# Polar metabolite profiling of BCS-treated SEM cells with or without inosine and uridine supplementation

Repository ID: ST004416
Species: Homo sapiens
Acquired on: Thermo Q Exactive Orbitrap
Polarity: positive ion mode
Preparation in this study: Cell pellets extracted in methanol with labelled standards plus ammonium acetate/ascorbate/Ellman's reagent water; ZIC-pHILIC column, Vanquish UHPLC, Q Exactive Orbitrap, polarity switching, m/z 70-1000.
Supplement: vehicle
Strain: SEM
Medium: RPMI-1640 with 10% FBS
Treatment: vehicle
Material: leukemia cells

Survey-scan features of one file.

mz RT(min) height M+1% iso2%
422.262 2.21 8.9e5 - -
302.243 2.21 8.9e5 - -
470.068 2.23 2.1e7 22 8
650.395 2.23 1.2e7 30 -
628.381 2.23 1.1e7 59 -
717.436 2.23 2.5e6 - -
557.011 2.23 2.0e6 - -
379.248 2.23 1.5e6 47 -
368.719 2.23 1.2e6 - -
543.005 2.23 9.3e5 - -
692.404 2.24 1.4e7 33 -
736.431 2.24 1.0e7 - -
696.436 2.24 3.7e6 - -
518.318 2.24 3.0e6 48 -
740.463 2.24 2.2e6 - -
465.787 2.24 1.5e6 42 -
783.475 2.24 1.3e6 - -
180.175 2.24 1.2e6 - -
502.040 2.24 9.1e5 - -
212.164 2.26 9.0e6 12 -
399.248 2.26 7.1e6 38 -
652.411 2.26 5.6e6 - -
649.382 2.26 5.0e6 - -
377.233 2.26 4.9e6 39 -
230.175 2.26 4.2e6 13 -
443.272 2.26 4.0e6 - -
355.219 2.26 2.7e6 36 -
607.373 2.26 2.7e6 - -
540.832 2.26 2.6e6 48 -
781.460 2.26 2.6e6 - -
542.336 2.26 2.5e6 - -
421.761 2.26 2.0e6 - -
496.304 2.26 1.8e6 68 -
357.235 2.26 1.6e6 35 -
384.295 2.26 1.3e6 - -
651.899 2.26 1.1e6 - -
474.291 2.26 9.9e5 52 -
343.295 2.28 2.7e6 22 -
251.185 2.28 2.5e6 - -
346.706 2.28 1.2e6 - -
149.060 2.30 3.8e6 - -
309.227 2.30 2.0e6 - -
240.162 2.30 1.6e6 - -
163.075 2.30 1.5e6 - -
243.099 2.30 9.6e5 - -
629.886 2.30 9.2e5 - -
604.354 2.32 1.7e7 30 -
648.379 2.32 1.6e7 - -
560.327 2.32 1.5e7 27 -
516.301 2.32 1.2e7 23 -
564.358 2.32 9.7e6 24 -
520.333 2.32 9.6e6 23 -
476.306 2.32 8.8e6 25 -
228.196 2.32 8.6e6 16 -
608.385 2.32 7.9e6 25 -
432.280 2.32 7.3e6 21 -
472.275 2.32 7.0e6 23 -
388.253 2.32 6.9e6 18 -
198.149 2.32 5.4e6 - -
540.330 2.32 4.4e6 29 -
428.248 2.32 3.1e6 19 -
198.185 2.32 1.7e6 - -
216.159 2.32 1.7e6 - -
214.180 2.32 1.6e6 - -
295.211 2.32 1.5e6 - -
258.170 2.32 1.0e6 - -
402.232 2.32 9.5e5 - -
344.227 2.34 4.3e6 - -
242.174 2.34 2.4e6 - -
216.196 2.34 1.5e6 - -
260.185 2.34 1.2e6 - -
300.201 2.38 3.2e6 - -
283.175 2.38 2.3e6 - -
193.143 2.38 1.1e6 - -
239.066 2.40 4.9e6 12 -
241.170 2.42 8.0e6 - -
184.133 2.46 1.5e6 - -
239.149 2.47 1.2e7 11 -
256.175 2.47 2.6e6 11 -
195.123 2.55 1.3e7 9 -
417.020 2.55 1.1e6 18 -
192.159 2.55 8.9e5 - -
170.117 2.59 3.5e6 11 -
114.091 2.59 3.1e6 8 -
274.274 2.59 2.6e6 17 -
188.128 2.59 1.3e6 - -
142.123 2.59 1.2e6 - -
167.081 2.65 4.4e6 9 -
151.096 2.71 5.7e6 6 -
168.123 2.72 1.2e6 - -
170.045 2.78 3.1e6 9 -
188.055 2.80 1.8e6 9 -
355.063 2.80 1.7e6 22 -
246.170 2.80 9.6e5 - -
466.907 2.94 2.6e6 18 20
878.876 2.94 1.4e6 40 32
873.920 2.94 1.2e6 - -
450.933 2.97 1.2e7 16 11
123.055 2.99 2.8e6 8 -
477.950 3.01 4.3e6 - -
846.903 3.01 9.7e5 31 29
232.154 3.05 7.8e6 11 -
445.945 3.07 1.0e6 - -
289.091 3.11 1.1e7 13 2
127.039 3.11 9.1e6 7 -
353.116 3.11 3.3e6 - -
165.048 3.11 1.3e6 - -
647.457 3.13 8.6e6 47 -
221.121 3.15 1.2e6 - -
445.977 3.17 1.4e8 18 13
257.076 3.17 8.0e6 12 -
220.118 3.21 1.2e7 - -
185.092 3.21 7.1e6 10 -
410.940 3.21 2.1e6 - -
130.159 3.22 2.6e6 - -
649.464 3.22 1.1e6 19 -
170.081 3.34 3.2e6 - -
130.159 3.36 2.7e6 - -
124.087 3.40 1.5e6 - -
343.113 3.40 1.4e6 19 -
129.104 3.55 1.3e6 - -
180.087 3.65 6.1e6 8 -
136.062 3.68 1.9e6 - -
176.113 3.72 1.1e7 - -
143.081 3.82 1.6e6 9 -
166.086 3.84 1.3e7 10 -
136.062 3.84 5.6e6 6 -
126.101 3.84 1.0e6 - -
120.081 3.86 7.0e6 8 -
117.085 3.86 2.9e6 - -
175.110 3.88 1.8e6 - -
128.101 3.88 9.4e5 - -
176.113 3.89 1.8e7 - -
172.106 3.91 1.6e6 - -
129.105 3.93 1.0e7 - -
117.085 3.93 3.5e6 - -
114.066 3.93 3.1e6 5 -
136.062 3.97 3.3e6 - -
289.055 3.99 4.0e6 13 -
114.066 3.99 2.9e6 5 -
132.102 4.07 3.6e6 - -
139.119 4.11 2.6e6 - -
89.997 4.11 1.2e6 - -
86.096 4.12 1.7e6 - -
120.081 4.16 4.4e6 - -
120.081 4.22 3.7e6 - -
89.997 4.26 1.2e6 - -
204.123 4.28 2.7e6 - -
414.034 4.30 1.2e6 - -
120.081 4.34 2.7e6 - -
86.096 4.35 4.5e6 - -
378.968 4.37 3.2e6 - -
148.060 4.37 1.8e6 8 -
89.997 4.37 1.2e6 - -
416.000 4.39 2.3e7 - -
413.983 4.39 2.8e6 12 -
120.065 4.41 1.4e6 - -
139.119 4.43 9.1e6 - -
86.096 4.43 5.2e6 - -
92.110 4.43 2.1e6 - -
173.092 4.43 1.3e6 10 -
118.086 4.49 4.8e6 - -
86.096 4.51 5.2e6 - -
413.976 4.57 2.1e6 14 8
202.071 4.57 1.1e6 - -
139.119 4.62 1.0e7 - -
222.097 4.62 5.9e6 - -
187.180 4.62 2.9e6 12 -
192.087 4.62 2.4e6 - -
221.113 4.62 1.1e6 - -
92.110 4.72 2.6e6 - -
414.005 4.81 2.8e8 18 -
809.977 4.81 2.7e7 36 24
139.119 4.81 1.4e7 - -
417.003 4.81 3.6e6 - -
89.997 4.81 1.3e6 - -
528.074 4.81 1.1e6 - -
132.102 4.87 3.4e7 8 1
139.119 4.87 1.7e7 - -
86.096 4.87 1.1e7 5 -
92.110 4.87 4.3e6 - -
245.065 4.87 1.5e6 - -
118.086 4.89 4.1e7 6 -
263.076 4.91 3.0e6 11 -
255.043 4.91 9.5e5 - -
120.065 4.97 2.6e6 - -
124.087 5.03 1.5e6 - -
102.055 5.04 1.8e6 - -
156.072 5.08 2.2e7 - -
150.058 5.08 1.5e7 6 5
109.063 5.08 1.4e6 - -
104.053 5.08 1.1e6 - -
155.069 5.08 1.1e6 - -
138.048 5.10 7.9e6 - -
133.032 5.10 5.9e6 6 5
205.097 5.10 3.2e6 - -
158.068 5.12 9.4e5 - -
188.071 5.14 4.2e6 - -
199.107 5.14 1.1e6 - -
216.134 5.14 1.0e6 - -
